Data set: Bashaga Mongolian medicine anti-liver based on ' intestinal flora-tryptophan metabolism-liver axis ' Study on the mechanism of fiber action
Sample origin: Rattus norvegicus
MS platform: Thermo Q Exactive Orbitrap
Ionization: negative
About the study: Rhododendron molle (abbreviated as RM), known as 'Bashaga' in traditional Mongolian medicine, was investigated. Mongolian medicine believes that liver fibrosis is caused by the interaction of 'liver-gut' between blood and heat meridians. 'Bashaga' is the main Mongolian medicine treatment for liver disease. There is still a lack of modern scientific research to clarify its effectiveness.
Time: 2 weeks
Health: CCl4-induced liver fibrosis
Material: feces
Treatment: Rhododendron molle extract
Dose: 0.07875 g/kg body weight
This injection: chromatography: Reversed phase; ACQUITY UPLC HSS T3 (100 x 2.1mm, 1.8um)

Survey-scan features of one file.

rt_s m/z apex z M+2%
339 585.309 1.0e5 - -
339 874.549 9.4e4 - -
339 397.259 7.9e4 - -
339 385.259 6.7e4 - -
339 541.337 6.1e4 - -
339 545.312 6.0e4 - -
341 799.572 5.7e5 1 -
341 519.333 5.6e5 1 -
341 135.970 4.6e5 - -
341 476.263 4.5e5 - -
341 317.175 4.3e5 - -
341 535.273 4.2e5 - -
341 527.187 3.6e5 - -
341 549.103 3.3e5 - -
341 727.237 3.3e5 - -
341 529.284 3.2e5 - -
341 479.338 3.1e5 - -
341 554.205 2.8e5 - -
341 491.210 2.7e5 - -
341 470.276 2.5e5 - -
341 511.273 2.4e5 - -
341 851.552 2.3e5 - -
341 843.633 2.3e5 - -
341 401.200 2.1e5 - -
341 557.369 2.1e5 - -
341 535.220 2.1e5 1 -
341 529.184 1.8e5 - -
341 655.443 1.8e5 1 -
341 321.171 1.8e5 - -
341 544.250 1.0e5 - -
341 311.150 9.9e4 - -
341 538.235 9.3e4 - -
341 551.245 8.7e4 - -
341 567.263 5.9e4 - -
341 551.323 5.8e4 - -
343 491.301 5.1e5 - -
343 505.354 4.3e5 1 -
343 533.355 2.5e5 - -
343 285.207 1.5e5 - -
343 287.223 1.4e5 - -
343 572.343 1.1e5 - -
343 383.242 1.1e5 - -
343 657.457 1.0e5 - -
343 444.167 8.5e4 - -
343 134.874 8.0e4 - -
345 593.334 5.7e5 1 -
345 503.338 4.7e5 1 -
345 327.217 4.6e5 - -
345 622.266 4.0e5 1 -
345 534.307 3.4e5 - -
345 556.288 2.7e5 1 -
345 449.291 2.3e5 - -
345 605.277 2.3e5 1 -
345 478.326 2.3e5 - -
345 462.321 2.2e5 - -
345 433.259 1.2e5 - -
345 409.259 9.1e4 - -
347 593.130 5.6e5 1 -
347 680.328 3.4e5 - -
347 459.179 2.1e5 - -
347 633.302 1.9e5 - -
347 355.249 1.7e5 - -
347 459.114 9.4e4 - -
347 216.013 8.8e4 - -
349 549.253 2.8e5 - -
349 722.432 2.4e5 - -
349 591.318 1.6e5 - -
349 731.494 1.5e5 - -
349 585.401 1.4e5 1 -
349 451.306 1.3e5 - -
349 679.301 9.8e4 - -
349 540.288 9.8e4 - -
349 494.320 8.1e4 - -
351 403.249 4.0e5 - -
351 523.309 3.3e5 - -
351 863.602 2.3e5 1 -
351 309.207 1.5e5 - -
351 315.218 1.4e5 - -
351 487.174 1.1e5 - -
351 443.142 9.7e4 - -
351 861.587 7.8e4 - -
351 551.359 5.9e4 - -
351 387.275 5.3e4 - -
354 489.359 2.0e5 - -
354 495.370 1.3e5 - -
354 447.275 3.8e4 - -
356 617.369 5.1e5 - -
356 567.295 4.7e5 1 -
356 519.278 3.7e5 1 -
356 307.191 3.4e5 - -
356 494.396 1.5e5 - -
356 451.216 7.9e4 - -
356 202.941 5.2e4 - -
358 519.227 4.1e5 1 -
358 471.242 4.1e5 - -
358 474.247 3.7e5 - -
358 550.111 2.4e5 - -
358 552.108 2.2e5 - -
358 365.233 2.2e5 - -
358 447.228 2.1e5 - -
